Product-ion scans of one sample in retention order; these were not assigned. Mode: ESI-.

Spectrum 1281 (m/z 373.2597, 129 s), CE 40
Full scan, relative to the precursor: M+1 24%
104.8981 290
212.8121 340
219.1437 333
301.7813 999
301.8199 410

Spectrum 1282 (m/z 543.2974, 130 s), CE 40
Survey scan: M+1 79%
59.0125 999
151.0871 191
190.2207 155
264.0023 200
301.7870 235
397.7438 200

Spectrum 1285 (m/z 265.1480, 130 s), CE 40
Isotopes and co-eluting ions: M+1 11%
53.6326 52
54.8558 46
61.6966 42
70.0543 44
93.7852 47
96.9590 999
200.7158 50
265.1478 938

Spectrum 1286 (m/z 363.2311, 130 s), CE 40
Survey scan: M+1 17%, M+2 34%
52.9877 281
78.9768 311
95.8850 393
97.1129 322
122.1006 285
183.1045 301
228.9826 298
301.7962 999

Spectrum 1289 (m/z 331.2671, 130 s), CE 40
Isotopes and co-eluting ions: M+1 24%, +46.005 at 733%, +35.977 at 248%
157.1131 100
295.2482 106
301.7976 200
313.2584 248
331.2674 999

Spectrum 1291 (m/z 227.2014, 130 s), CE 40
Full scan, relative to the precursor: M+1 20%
50.5514 26
63.8153 30
101.4547 29
200.5332 29
218.2515 31
227.2014 999

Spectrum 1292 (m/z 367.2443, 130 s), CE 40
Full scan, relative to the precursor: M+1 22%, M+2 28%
82.0930 771
101.1293 733
162.9886 737
220.8664 710
301.7948 999

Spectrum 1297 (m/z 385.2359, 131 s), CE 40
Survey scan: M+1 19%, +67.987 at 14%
58.0545 102
59.0128 181
86.0136 114
101.9009 110
281.0455 125
301.7819 202
303.2326 999

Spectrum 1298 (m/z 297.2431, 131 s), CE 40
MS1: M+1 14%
57.0858 119
61.0626 123
65.0892 117
66.0724 124
183.0116 407
252.2923 141
297.2437 999

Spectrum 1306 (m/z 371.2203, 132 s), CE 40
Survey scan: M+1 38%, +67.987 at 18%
132.8586 150
135.8956 172
211.7955 150
301.8035 516
303.2334 999
306.8547 190
371.2196 315

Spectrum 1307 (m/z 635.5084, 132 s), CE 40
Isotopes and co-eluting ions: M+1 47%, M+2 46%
86.0198 218
181.8477 199
301.7726 260
301.8044 463
303.2326 999

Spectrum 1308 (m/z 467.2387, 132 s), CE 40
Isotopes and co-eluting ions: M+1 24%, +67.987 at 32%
59.0126 775
91.0751 388
211.9917 411
301.8027 382
303.2332 938
385.2370 999
438.3822 347

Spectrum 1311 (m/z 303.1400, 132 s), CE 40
59.0126 799
71.0126 65
83.0489 102
139.9964 69
205.1957 239
259.2437 999
285.2227 135

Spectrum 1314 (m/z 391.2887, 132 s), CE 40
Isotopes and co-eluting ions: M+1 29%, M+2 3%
59.0126 999
301.7819 55

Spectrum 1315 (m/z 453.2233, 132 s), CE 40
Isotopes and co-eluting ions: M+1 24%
66.9543 430
177.8090 452
202.9101 406
301.7680 626
301.8038 999
303.2347 767
371.2222 815

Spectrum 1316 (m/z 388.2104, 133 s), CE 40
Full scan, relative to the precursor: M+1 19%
55.6448 73
59.0126 151
61.9871 999
66.1990 83
102.5745 86
111.3473 81
139.5874 102
301.7903 172

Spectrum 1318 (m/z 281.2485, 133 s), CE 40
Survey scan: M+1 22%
146.1661 9
281.2484 999

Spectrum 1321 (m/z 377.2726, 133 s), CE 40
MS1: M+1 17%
140.4554 461
246.4871 523
301.7973 999

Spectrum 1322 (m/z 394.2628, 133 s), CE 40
61.9871 999
99.1218 222
267.8300 253
301.7937 406
315.8228 230

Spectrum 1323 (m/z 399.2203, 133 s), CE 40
112.9005 235
127.0958 305
183.1222 260
301.7983 999
303.2339 717

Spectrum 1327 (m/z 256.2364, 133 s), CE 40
67.4542 53
72.8382 53
88.7465 51
92.7340 63
93.3326 53
112.2290 53
122.7839 54
208.0852 69
256.2365 999

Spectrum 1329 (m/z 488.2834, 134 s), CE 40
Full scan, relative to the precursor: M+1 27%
50.0679 657
94.9452 600
141.1622 560
261.0788 559
301.7795 871
303.2325 999

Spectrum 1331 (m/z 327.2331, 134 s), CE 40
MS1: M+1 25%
58.8967 469
59.0129 476
74.9003 484
169.8975 540
216.0742 615
301.7990 924
327.2336 999

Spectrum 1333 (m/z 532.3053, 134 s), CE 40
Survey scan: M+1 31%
78.9577 344
280.9397 300
301.7971 410
307.2647 999
310.8941 273
342.8463 267
444.0882 280
483.1327 283

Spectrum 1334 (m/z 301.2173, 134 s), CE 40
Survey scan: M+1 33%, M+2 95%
101.1686 86
168.5057 79
301.2172 999

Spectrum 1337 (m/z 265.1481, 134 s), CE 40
52.0869 47
62.8799 56
96.9587 999
98.7487 60
105.7636 58
222.6706 62
265.1479 957

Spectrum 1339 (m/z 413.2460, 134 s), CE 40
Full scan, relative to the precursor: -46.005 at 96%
59.0129 999
104.9976 829
160.8035 903
301.8070 986
404.8691 837

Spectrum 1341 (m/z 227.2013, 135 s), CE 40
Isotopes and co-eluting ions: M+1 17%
96.0361 30
200.9728 34
216.7756 36
227.2013 999

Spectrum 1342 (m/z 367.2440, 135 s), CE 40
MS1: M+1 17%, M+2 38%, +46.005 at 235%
59.4002 792
80.0911 849
83.3425 999
95.4087 852
96.5714 945
109.4759 956
176.6559 991
179.2642 864

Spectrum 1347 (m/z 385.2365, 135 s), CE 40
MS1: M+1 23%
59.0125 431
143.8408 355
301.8034 699
303.2334 999
385.2358 421

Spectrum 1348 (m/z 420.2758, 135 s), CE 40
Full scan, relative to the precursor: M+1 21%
73.2753 783
87.7761 914
118.8313 804
159.5489 920
224.6849 919
264.5830 840
281.2018 935
301.7975 999

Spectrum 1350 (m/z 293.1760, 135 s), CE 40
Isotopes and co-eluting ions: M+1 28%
71.0128 93
96.9529 88
96.9594 309
136.0885 272
192.1155 284
193.1589 576
220.1462 422
221.1541 999
236.1053 779
249.1861 185
293.1778 755

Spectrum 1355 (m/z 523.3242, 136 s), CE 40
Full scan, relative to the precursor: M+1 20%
61.9872 999
85.9421 110
99.1366 99
301.7790 134
439.6678 127
507.5335 143

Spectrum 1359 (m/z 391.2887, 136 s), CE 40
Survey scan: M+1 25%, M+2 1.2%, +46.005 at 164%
59.0126 999
301.7825 31

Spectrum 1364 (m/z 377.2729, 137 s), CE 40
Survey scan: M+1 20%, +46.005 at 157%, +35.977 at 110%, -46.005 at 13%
75.0243 769
83.0608 693
195.9612 835
208.9148 910
209.1052 946
301.7880 999

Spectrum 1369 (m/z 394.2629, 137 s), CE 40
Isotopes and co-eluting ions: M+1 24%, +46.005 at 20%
61.9871 999
83.9584 203
157.8262 170
301.7824 380

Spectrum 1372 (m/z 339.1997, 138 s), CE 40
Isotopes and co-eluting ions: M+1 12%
58.9395 102
166.9179 92
183.0108 478
312.8918 114
339.2001 999

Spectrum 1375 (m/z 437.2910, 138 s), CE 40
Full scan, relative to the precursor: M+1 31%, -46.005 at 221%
59.0125 999
75.1843 58
78.2359 59
95.5688 55
111.6895 66
143.5421 60
301.7813 109

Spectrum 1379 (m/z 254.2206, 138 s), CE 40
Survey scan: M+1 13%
69.7122 71
103.5686 70
162.7445 84
208.6176 72
254.2213 999

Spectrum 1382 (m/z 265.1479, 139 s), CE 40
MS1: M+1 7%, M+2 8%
96.9589 999
179.0049 54
200.9363 51
265.1479 907

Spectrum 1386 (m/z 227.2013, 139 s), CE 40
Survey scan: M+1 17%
58.5614 42
66.7476 43
88.9599 42
88.9990 40
92.4877 43
136.2508 44
174.3836 48
183.7089 52
227.2014 999

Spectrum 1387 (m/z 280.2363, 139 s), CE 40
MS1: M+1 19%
76.9576 81
106.9825 53
125.0043 48
144.9225 57
154.0383 61
177.0384 49
183.2260 63
280.2364 999

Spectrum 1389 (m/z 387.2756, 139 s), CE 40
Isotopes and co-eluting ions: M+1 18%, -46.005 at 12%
59.0128 999
90.0315 212
97.0842 252
181.0497 248
301.7903 483

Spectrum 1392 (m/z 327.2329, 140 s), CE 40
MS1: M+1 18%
51.4349 605
90.6721 454
91.0187 491
110.5204 508
140.7277 511
170.3234 472
223.4627 550
284.2661 521
289.6239 605
327.2339 999

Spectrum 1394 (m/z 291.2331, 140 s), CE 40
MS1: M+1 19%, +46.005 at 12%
59.0126 158
79.9559 65
239.1029 65
265.9056 92
291.2332 999

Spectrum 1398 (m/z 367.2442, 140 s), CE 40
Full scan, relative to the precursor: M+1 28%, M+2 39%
69.9788 519
160.9758 550
301.7825 999

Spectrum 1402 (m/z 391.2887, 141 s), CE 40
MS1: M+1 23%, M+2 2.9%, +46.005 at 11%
59.0125 999
301.7986 44

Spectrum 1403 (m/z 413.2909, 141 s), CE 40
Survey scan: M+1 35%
59.0126 999
76.0513 161
86.9311 148
226.7752 143
239.2551 160
287.9640 199
301.7991 227
351.3551 155

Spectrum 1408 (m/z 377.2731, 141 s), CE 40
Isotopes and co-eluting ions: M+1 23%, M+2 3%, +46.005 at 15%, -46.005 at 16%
62.2515 590
65.5505 560
68.6721 644
88.8170 526
103.7331 585
301.7870 999

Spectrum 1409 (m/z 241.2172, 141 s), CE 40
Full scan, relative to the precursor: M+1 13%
154.9466 56
241.2170 999

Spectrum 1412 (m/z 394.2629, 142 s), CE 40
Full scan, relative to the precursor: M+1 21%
56.0209 245
61.9871 999
67.0806 221
76.0528 190
200.8796 213
301.7830 351
388.1028 192

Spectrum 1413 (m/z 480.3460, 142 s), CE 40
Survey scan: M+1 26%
78.9579 767
141.0766 272
283.2655 999
301.7763 460
336.9650 369
420.3273 751

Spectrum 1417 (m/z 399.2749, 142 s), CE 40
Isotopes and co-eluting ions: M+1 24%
66.0206 559
86.0214 689
208.9262 559
233.0872 553
301.8041 999

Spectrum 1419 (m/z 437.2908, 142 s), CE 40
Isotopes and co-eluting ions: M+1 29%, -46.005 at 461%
52.0546 114
58.8893 136
59.0125 999
69.9136 128
89.8596 137
301.7935 248

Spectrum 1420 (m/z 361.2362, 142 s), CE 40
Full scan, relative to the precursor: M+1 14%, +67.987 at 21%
59.0128 138
220.7582 107
279.2326 999
301.7888 223
343.6711 139
361.2373 262

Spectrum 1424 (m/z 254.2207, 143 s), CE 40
81.7524 64
135.0600 63
151.7528 66
254.2206 999

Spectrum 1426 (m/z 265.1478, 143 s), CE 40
52.8921 61
64.3046 58
68.4588 56
96.9589 999
147.2329 54
192.9300 63
265.1479 905

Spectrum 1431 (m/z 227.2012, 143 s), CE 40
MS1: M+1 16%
65.7901 43
76.5136 45
146.2731 42
202.6882 42
227.2014 999

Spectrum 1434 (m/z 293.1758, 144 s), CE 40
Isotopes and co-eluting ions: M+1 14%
71.0126 100
96.9590 312
136.0886 401
160.1144 92
192.1150 267
193.1587 824
220.1457 586
221.1543 999
236.1050 960
249.1861 255
274.8806 103
293.1783 782

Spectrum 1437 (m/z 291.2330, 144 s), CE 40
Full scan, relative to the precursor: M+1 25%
59.0127 130
127.0023 57
291.2331 999

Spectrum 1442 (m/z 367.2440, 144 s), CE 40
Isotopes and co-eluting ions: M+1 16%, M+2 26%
52.9496 449
53.0530 459
301.8046 999

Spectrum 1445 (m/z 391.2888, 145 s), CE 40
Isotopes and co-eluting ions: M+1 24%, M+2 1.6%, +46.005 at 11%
59.0125 999
331.2703 22

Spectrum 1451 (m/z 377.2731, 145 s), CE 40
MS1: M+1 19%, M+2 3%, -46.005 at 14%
64.8078 694
70.9122 727
77.6306 749
94.0077 686
118.4091 817
199.6391 843
301.7813 999
302.6476 746

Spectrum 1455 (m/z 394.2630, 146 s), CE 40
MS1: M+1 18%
61.9870 999
106.8487 176
119.0474 187
301.8045 247
368.3024 194

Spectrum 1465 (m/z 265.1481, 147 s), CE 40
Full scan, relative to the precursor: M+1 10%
52.6334 52
55.2755 59
96.9590 999
119.7230 55
128.1217 50
265.1481 960

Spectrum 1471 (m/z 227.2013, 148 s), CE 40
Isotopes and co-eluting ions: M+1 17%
50.0664 46
227.2012 999

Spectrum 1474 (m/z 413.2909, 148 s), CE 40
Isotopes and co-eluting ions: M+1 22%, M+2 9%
59.0125 999
105.0802 230
224.1982 220
301.7746 243
301.8086 249

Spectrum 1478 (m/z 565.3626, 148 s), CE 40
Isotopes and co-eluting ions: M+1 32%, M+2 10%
53.9180 231
210.7863 235
283.2639 506
301.7950 999
508.3443 410

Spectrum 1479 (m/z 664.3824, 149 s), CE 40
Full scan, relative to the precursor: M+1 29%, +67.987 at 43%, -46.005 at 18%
59.0126 999
98.9597 151
141.0163 599
180.8389 152
185.0747 149
301.7899 180
456.1618 169
517.3494 162

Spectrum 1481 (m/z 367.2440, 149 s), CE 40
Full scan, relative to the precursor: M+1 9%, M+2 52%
58.0279 290
234.1253 343
274.1660 317
301.8000 999
315.2050 368
317.0009 321

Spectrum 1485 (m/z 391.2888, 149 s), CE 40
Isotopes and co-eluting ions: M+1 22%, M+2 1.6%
59.0126 999
301.7759 42

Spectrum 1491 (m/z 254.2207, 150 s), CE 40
52.8501 77
236.3564 78
254.2212 999

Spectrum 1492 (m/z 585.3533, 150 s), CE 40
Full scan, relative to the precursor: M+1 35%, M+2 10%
61.9871 999
114.9274 73
155.1303 80
287.1255 72
301.7951 119
535.2550 81

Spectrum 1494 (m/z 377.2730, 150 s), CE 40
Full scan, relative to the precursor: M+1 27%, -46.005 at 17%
54.6916 682
58.2836 673
70.4187 732
70.5895 860
107.4561 873
135.0061 699
139.8115 619
154.3693 726
301.7978 999

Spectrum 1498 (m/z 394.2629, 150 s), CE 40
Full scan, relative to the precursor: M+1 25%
61.9871 999
76.5332 174
77.7811 176
84.7990 155
87.2557 197
107.7755 178
125.3391 168
149.0797 161
172.4040 164
199.6432 173
215.6521 203
301.7892 325

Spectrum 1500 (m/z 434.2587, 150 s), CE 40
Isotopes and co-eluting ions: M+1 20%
121.9542 511
134.1664 209
167.0797 244
283.2654 591
301.7805 315
301.8206 237
434.2597 999

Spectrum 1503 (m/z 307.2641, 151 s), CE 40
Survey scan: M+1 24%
70.9472 146
120.0951 144
234.8423 170
307.2639 999

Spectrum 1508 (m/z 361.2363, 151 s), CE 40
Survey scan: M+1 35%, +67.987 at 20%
59.0127 126
91.0363 106
152.9174 104
158.0606 113
184.7879 121
212.1499 116
279.2337 999
301.7842 166
361.2367 196

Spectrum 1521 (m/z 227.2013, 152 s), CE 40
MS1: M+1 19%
57.0334 54
86.0224 46
102.9426 39
142.9913 50
227.2015 999

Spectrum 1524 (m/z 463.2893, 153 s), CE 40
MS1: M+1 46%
59.0128 144
59.0245 53
96.9589 999
104.0650 51
130.1279 53
200.8970 56
301.7878 212
463.2891 726

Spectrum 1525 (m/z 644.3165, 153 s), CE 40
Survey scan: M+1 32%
60.0285 159
75.9956 179
78.9579 213
107.8497 171
171.0673 183
283.2641 999
301.7931 269
480.3111 601

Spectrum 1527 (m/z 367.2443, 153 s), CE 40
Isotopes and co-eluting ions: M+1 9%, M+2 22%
114.0667 519
301.7796 999
301.8160 779

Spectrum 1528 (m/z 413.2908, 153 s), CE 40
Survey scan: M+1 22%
59.0126 999
201.0562 147
215.0147 147
301.8091 234

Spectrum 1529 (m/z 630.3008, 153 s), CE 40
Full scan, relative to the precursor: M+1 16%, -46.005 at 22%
128.9629 332
283.2640 999
284.3562 248
301.7770 421
441.3609 258
480.3111 720

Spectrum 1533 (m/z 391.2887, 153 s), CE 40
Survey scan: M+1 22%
59.0125 999

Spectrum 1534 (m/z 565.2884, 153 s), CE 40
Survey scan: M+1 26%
61.9873 628
73.8864 175
283.2654 999
301.7782 411
301.8134 274
368.1822 170
480.3112 360
565.2899 368

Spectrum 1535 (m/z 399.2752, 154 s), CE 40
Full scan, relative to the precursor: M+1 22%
107.0376 506
117.9104 440
117.9791 439
301.7970 999
372.2309 543

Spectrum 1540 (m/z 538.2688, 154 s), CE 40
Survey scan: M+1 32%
283.2643 999
301.8021 428
471.4417 363
480.3063 381

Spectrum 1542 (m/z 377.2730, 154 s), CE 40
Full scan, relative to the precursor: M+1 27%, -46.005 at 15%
56.0524 504
250.7550 558
251.9443 548
275.3396 548
301.7870 999

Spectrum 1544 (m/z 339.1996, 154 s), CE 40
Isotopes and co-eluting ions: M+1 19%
108.9903 104
183.0115 380
204.8134 105
301.8035 133
339.2001 999

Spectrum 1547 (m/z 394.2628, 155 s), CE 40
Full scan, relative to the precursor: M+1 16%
61.9871 999
95.8651 166
149.9605 151
252.0599 153
301.7702 192
301.8028 259
336.3968 167

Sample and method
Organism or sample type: Homo sapiens
Acquired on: Thermo Q Exactive HF hybrid Orbitrap
Treatment: mock infection (DMEM only)
Material: A549 cells
Strain: A549
Time: 4 days
Dataset: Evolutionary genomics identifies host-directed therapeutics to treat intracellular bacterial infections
